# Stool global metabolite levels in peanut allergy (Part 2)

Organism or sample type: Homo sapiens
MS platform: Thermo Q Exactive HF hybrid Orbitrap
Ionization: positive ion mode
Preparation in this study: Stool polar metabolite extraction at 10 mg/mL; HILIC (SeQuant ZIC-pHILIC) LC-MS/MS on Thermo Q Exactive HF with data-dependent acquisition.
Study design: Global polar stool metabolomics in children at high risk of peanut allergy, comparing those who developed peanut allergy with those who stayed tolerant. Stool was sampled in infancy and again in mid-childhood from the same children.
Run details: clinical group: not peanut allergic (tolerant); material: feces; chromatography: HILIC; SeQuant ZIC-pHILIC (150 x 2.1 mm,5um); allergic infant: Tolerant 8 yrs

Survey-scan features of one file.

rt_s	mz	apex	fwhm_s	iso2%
563	270.099	2.6e5	32	-
563	121.088	2.3e5	13	-
563	226.154	2.1e5	17	-
563	208.118	1.8e5	20	-
563	116.084	1.8e5	16	-
563	226.106	1.7e5	18	-
563	201.087	1.5e5	18	-
563	157.098	1.3e5	11	-
563	116.057	1.2e5	7	-
563	191.626	1.2e5	9	-
563	303.157	1.1e5	14	-
565	234.133	3.3e5	45	-
565	216.124	2.8e5	22	-
565	288.109	2.2e5	22	-
565	270.120	2.0e5	19	-
565	194.102	1.6e5	21	-
565	214.107	1.6e5	29	-
565	156.066	1.4e5	8	-
565	273.107	1.3e5	13	-
565	237.147	1.1e5	9	-
565	254.151	1.0e5	14	-
566	75.076	5.9e5	15	-
566	198.603	3.2e5	11	-
566	117.068	2.8e5	12	-
566	240.122	2.6e5	15	-
566	298.148	1.9e5	25	-
566	281.115	1.7e5	11	-
566	271.141	1.7e5	26	-
566	115.775	1.1e5	10	-
566	319.148	1.1e5	34	-
566	288.121	1.1e5	6	-
566	334.189	1.1e5	17	-
567	232.119	5.4e5	16	-
567	226.156	2.1e5	20	-
567	116.116	1.5e5	19	-
567	244.119	1.5e5	36	-
567	203.074	1.4e5	15	-
567	130.050	1.2e5	19	-
567	211.106	1.1e5	7	-
569	211.072	3.8e5	4	-
569	241.154	3.3e5	20	-
569	122.110	3.2e5	8	-
569	240.124	3.0e5	14	-
569	121.088	2.0e5	8	-
569	246.154	2.0e5	43	-
569	303.117	2.0e5	12	-
569	203.139	1.7e5	23	-
569	238.143	1.5e5	25	-
569	188.104	1.3e5	17	-
569	385.037	1.3e5	18	-
569	233.150	1.1e5	8	-
569	240.135	1.1e5	10	-
569	313.149	1.0e5	20	-
570	234.135	4.6e5	10	-
570	230.113	4.3e5	17	-
570	241.156	3.5e5	18	-
570	198.604	3.3e5	9	-
570	383.041	3.3e5	14	-
570	258.135	3.2e5	17	-
570	258.132	3.0e5	21	-
570	318.131	2.9e5	19	-
570	259.094	2.8e5	16	-
570	181.123	2.3e5	4	-
570	234.144	2.2e5	18	-
570	194.103	1.9e5	26	-
570	228.088	1.9e5	17	-
570	203.140	1.8e5	20	-
570	191.627	1.6e5	8	-
570	281.112	1.5e5	18	-
570	256.117	1.5e5	34	-
570	267.132	1.4e5	21	-
570	171.090	1.2e5	11	-
570	275.072	1.2e5	36	-
570	255.096	1.1e5	15	-
570	188.103	1.1e5	19	-
570	335.159	1.1e5	23	-
572	210.077	5.4e5	20	-
572	156.066	3.7e5	15	-
572	318.128	3.2e5	15	-
572	140.038	2.9e5	14	-
572	259.091	2.6e5	19	-
572	191.106	2.6e5	13	-
572	196.061	2.6e5	16	-
572	114.067	2.3e5	12	-
572	262.130	2.2e5	37	-
572	163.112	1.7e5	7	-
572	244.155	1.7e5	13	-
572	270.117	1.6e5	27	-
572	244.117	1.6e5	36	-
572	263.167	1.5e5	17	-
572	170.053	1.2e5	11	-
572	213.123	1.2e5	17	-
572	303.120	1.2e5	18	-
572	286.138	1.1e5	20	-
572	314.083	1.0e5	32	-
573	259.128	5.5e5	4	-
573	209.118	4.4e5	12	-
573	274.093	3.9e5	21	-
573	269.148	3.8e5	16	-
573	269.151	3.3e5	17	-
573	230.115	3.2e5	20	-
573	383.045	3.1e5	14	-
573	208.119	2.6e5	20	-
573	181.123	2.6e5	9	-
573	385.042	2.2e5	17	-
573	234.146	2.1e5	16	-
573	131.090	2.0e5	10	-
573	200.092	1.7e5	17	-
573	202.144	1.4e5	19	-
573	145.100	1.3e5	13	-
573	416.174	1.1e5	12	-
574	267.119	5.6e5	15	-
574	136.076	4.4e5	10	-
574	218.138	2.9e5	15	-
574	246.141	2.0e5	11	-
574	244.153	1.4e5	14	-
574	267.135	1.3e5	27	-
574	238.128	1.1e5	21	-
574	123.044	1.1e5	15	-
576	218.140	3.4e5	15	-
576	273.115	2.9e5	16	-
576	177.088	2.7e5	26	-
576	225.088	2.2e5	15	-
576	238.145	1.2e5	20	-
577	274.091	4.0e5	32	-
577	278.122	2.9e5	61	-
577	236.114	2.6e5	25	-
577	288.193	2.1e5	15	-
577	261.098	2.0e5	25	-
577	277.138	1.8e5	17	-
577	219.124	1.7e5	10	-
577	201.113	1.4e5	10	-
577	310.148	1.0e5	22	-
579	171.113	5.6e5	24	-
579	305.133	5.2e5	22	-
579	305.136	4.9e5	21	-
579	225.086	2.4e5	16	-
579	215.102	2.3e5	15	-
579	288.190	2.2e5	17	-
579	319.101	1.9e5	30	-
579	218.157	1.8e5	20	-
579	397.133	1.5e5	12	-
579	290.082	1.4e5	21	-
579	186.113	1.4e5	17	-
579	243.135	1.3e5	15	-
579	228.099	1.2e5	20	-
579	183.593	1.1e5	12	-
579	262.093	1.0e5	10	-
580	198.088	5.8e5	17	-
580	258.098	5.1e5	10	-
580	257.084	5.0e5	17	-
580	143.082	3.8e5	25	-
580	192.123	2.2e5	17	-
580	219.122	1.7e5	10	-
580	252.109	1.5e5	34	-
580	172.097	1.5e5	16	-
580	290.079	1.4e5	17	-
580	258.146	1.4e5	17	-
580	260.075	1.3e5	10	-
580	260.078	1.2e5	9	-
580	397.138	1.1e5	13	-
582	210.113	4.1e5	15	-
582	186.076	2.3e5	19	-
582	242.112	2.3e5	19	-
582	155.045	1.7e5	14	-
582	200.093	1.3e5	7	-
582	134.053	1.3e5	11	-
583	215.103	3.0e5	18	-
583	241.119	2.5e5	17	-
583	289.152	2.2e5	11	-
583	230.157	2.0e5	13	-
583	341.144	1.9e5	11	-
583	258.144	1.8e5	14	-
583	371.146	1.7e5	9	-
583	273.109	1.5e5	12	-
583	196.061	1.3e5	8	-
583	170.057	1.1e5	10	-
585	257.113	3.5e5	37	-
585	289.149	2.2e5	13	-
585	291.156	1.8e5	24	-
585	304.149	1.4e5	15	-
585	216.099	1.1e5	7	-
585	226.082	1.1e5	11	-
586	261.145	3.6e5	20	-
586	258.096	3.4e5	23	-
586	245.114	3.1e5	21	-
586	158.082	2.4e5	15	-
586	128.071	2.2e5	11	-
586	371.143	1.6e5	17	-
586	241.081	1.6e5	17	-
586	207.098	1.6e5	18	-
586	288.118	1.5e5	12	-
586	344.132	1.5e5	11	-
586	448.695	1.4e5	10	-
586	320.132	1.4e5	17	-
586	181.097	1.3e5	9	-
586	249.618	1.2e5	8	-
586	317.220	1.1e5	18	-
586	272.135	1.1e5	19	-
586	159.113	1.1e5	8	-
586	264.107	1.1e5	17	-
586	314.124	1.1e5	14	-
587	210.113	3.3e5	6	-
587	100.076	3.2e5	14	-
587	213.099	3.1e5	23	-
587	150.076	2.6e5	8	-
587	250.129	2.5e5	40	-
587	202.107	2.5e5	9	-
587	214.119	2.3e5	5	-
587	241.117	1.8e5	35	-
587	208.119	1.7e5	9	-
587	273.107	1.7e5	19	-
587	304.152	1.6e5	13	-
587	312.130	1.6e5	12	-
587	249.091	1.5e5	11	-
587	296.135	1.4e5	17	-
587	240.087	1.3e5	12	-
587	290.125	1.2e5	30	-
587	156.066	1.2e5	8	-
587	332.147	1.1e5	11	-
588	169.097	4.5e5	28	-
588	144.983	3.9e5	31	-
588	288.202	3.9e5	17	-
588	261.143	3.4e5	12	-
588	242.114	3.1e5	20	-
588	288.120	2.8e5	12	-
588	258.109	2.7e5	17	-
588	201.087	2.6e5	6	-
588	257.112	2.4e5	14	-
588	171.149	2.4e5	41	-
588	190.144	2.4e5	12	-
588	261.096	2.3e5	28	-
588	217.130	2.2e5	5	-
588	213.087	1.8e5	6	-
588	205.090	1.8e5	21	-
588	319.098	1.7e5	33	-
588	240.086	1.6e5	9	-
588	342.141	1.5e5	8	-
588	260.150	1.5e5	14	-
588	241.083	1.4e5	17	-
588	154.050	1.1e5	6	-
588	253.118	1.1e5	14	-
588	313.138	1.0e5	15	-
590	218.114	4.5e5	10	-
590	250.127	2.8e5	11	-
590	146.980	2.1e5	12	-
590	187.144	2.1e5	7	-
590	360.163	1.6e5	8	-
590	201.124	1.6e5	17	-
591	218.113	6.1e5	15	-
591	248.125	3.1e5	8	-
591	290.134	3.1e5	10	-
591	258.107	2.8e5	20	-
591	245.112	2.6e5	26	-
591	317.083	2.3e5	14	-
591	276.120	2.2e5	8	-
591	96.223	1.5e5	4	-
593	260.198	5.5e5	18	-
593	202.108	4.6e5	14	-
593	260.195	4.3e5	21	-
593	199.083	3.5e5	7	-
593	163.133	3.4e5	37	-
593	172.072	3.4e5	11	-
593	288.204	3.4e5	18	-
593	438.237	3.0e5	33	-
593	315.156	2.6e5	14	-
593	254.138	2.3e5	19	-
593	347.093	1.5e5	10	-
593	302.136	1.1e5	17	-
594	236.183	3.7e5	9	-
594	231.133	3.3e5	22	-
594	342.138	3.3e5	9	-
594	146.505	2.2e5	17	-
594	148.043	1.3e5	7	-
594	344.135	1.0e5	23	-
596	308.135	3.7e5	23	-
596	234.076	3.7e5	11	-
596	165.055	3.5e5	9	-
596	318.166	3.3e5	22	-
596	277.090	3.2e5	17	-
596	152.128	2.5e5	21	-
596	347.096	1.7e5	14	-
596	77.853	1.2e5	8	-
596	121.773	1.2e5	12	-
596	246.097	1.2e5	13	-
596	83.050	1.1e5	11	-
597	315.153	5.5e5	10	-
597	146.538	4.3e5	14	-
597	145.699	4.3e5	14	-
597	225.122	3.9e5	21	-
597	260.114	3.6e5	17	-
597	146.181	3.2e5	11	-
597	107.873	2.8e5	17	-
597	77.939	1.7e5	18	-
597	138.554	1.2e5	11	-
597	77.875	1.2e5	17	-
597	77.819	1.1e5	17	-
597	70.691	1.1e5	17	-
597	77.886	1.1e5	21	-
599	140.034	6.2e5	9	-
599	87.045	2.3e5	12	-
599	210.080	1.6e5	12	-
599	77.830	1.4e5	11	-
600	225.124	4.4e5	21	-
600	87.044	3.8e5	9	-
600	146.054	3.5e5	15	-
600	268.094	3.5e5	14	-
600	375.174	3.3e5	26	-
600	107.871	3.2e5	12	-
600	146.136	3.1e5	15	-
600	86.356	3.0e5	12	-
600	96.218	3.0e5	9	-
600	77.936	2.8e5	6	-
600	146.100	2.8e5	11	-
600	145.700	2.7e5	17	-
600	191.121	2.5e5	13	-
601	150.076	3.6e5	13	-
601	159.505	2.4e5	9	-
601	121.776	1.5e5	14	-
601	107.869	1.5e5	14	-
601	70.691	1.4e5	12	-
603	135.102	4.5e5	14	-
603	257.114	4.2e5	15	-
603	167.057	4.1e5	11	-
603	268.092	4.1e5	18	-
603	231.146	4.1e5	8	-
603	274.188	3.2e5	11	-
603	230.102	3.1e5	12	-
603	77.937	2.9e5	12	-
603	213.087	2.8e5	9	-
603	146.538	2.6e5	9	-
603	96.218	2.3e5	12	-
605	448.187	6.3e5	18	-
605	147.022	5.3e5	12	-
605	204.098	5.3e5	6	-
605	169.097	5.1e5	73	-
605	177.132	3.8e5	9	-
605	347.146	2.6e5	15	-
605	219.043	2.5e5	9	-
605	230.114	2.3e5	12	-
605	200.091	2.3e5	15	-
605	258.096	2.2e5	9	-
606	274.186	3.1e5	18	-
606	347.142	2.7e5	12	-
606	231.170	2.7e5	14	-
606	260.149	2.7e5	15	-
606	170.093	2.7e5	17	-
606	130.159	2.6e5	8	-
606	198.076	2.5e5	15	-
606	158.081	2.4e5	8	-
606	97.992	2.3e5	25	-
606	160.054	2.3e5	9	-
606	294.117	2.3e5	14	-
606	112.040	2.1e5	15	-
606	147.077	2.1e5	17	-
606	134.118	2.0e5	36	-
606	200.103	2.0e5	12	-
606	189.124	1.9e5	8	-
606	228.097	1.8e5	14	-
606	197.090	1.8e5	12	-
606	299.133	1.5e5	9	-
608	130.087	6.4e5	46	-
608	150.076	4.8e5	19	-
608	248.125	3.6e5	14	-
608	231.144	3.3e5	17	-
608	375.177	3.2e5	19	-
608	244.119	3.2e5	12	-
608	128.071	3.0e5	12	-
608	160.164	2.4e5	11	-
608	267.135	2.1e5	17	-
608	187.108	2.0e5	13	-
608	232.117	1.8e5	12	-
608	438.237	1.8e5	17	-
608	282.118	1.7e5	11	-
608	240.145	1.7e5	6	-
608	219.097	1.6e5	9	-
608	231.135	1.6e5	15	-
608	346.208	1.6e5	8	-
608	89.043	1.5e5	12	-
608	135.055	1.5e5	6	-
608	196.060	1.5e5	12	-
608	86.097	1.4e5	9	-
609	156.066	5.2e5	10	-
609	248.123	5.1e5	11	-
609	244.117	3.7e5	21	-
609	267.133	2.9e5	16	-
609	171.150	2.8e5	13	-
609	261.146	2.3e5	15	-
609	161.100	1.9e5	7	-
609	211.108	1.9e5	11	-
609	200.093	1.9e5	19	-
609	234.108	1.6e5	15	-
609	217.156	1.6e5	11	-
609	88.076	1.6e5	18	-
609	275.125	1.5e5	15	-
609	224.092	1.5e5	6	-
609	291.153	1.5e5	27	-
609	304.149	1.4e5	15	-
609	191.608	1.4e5	6	-
609	144.066	1.4e5	9	-
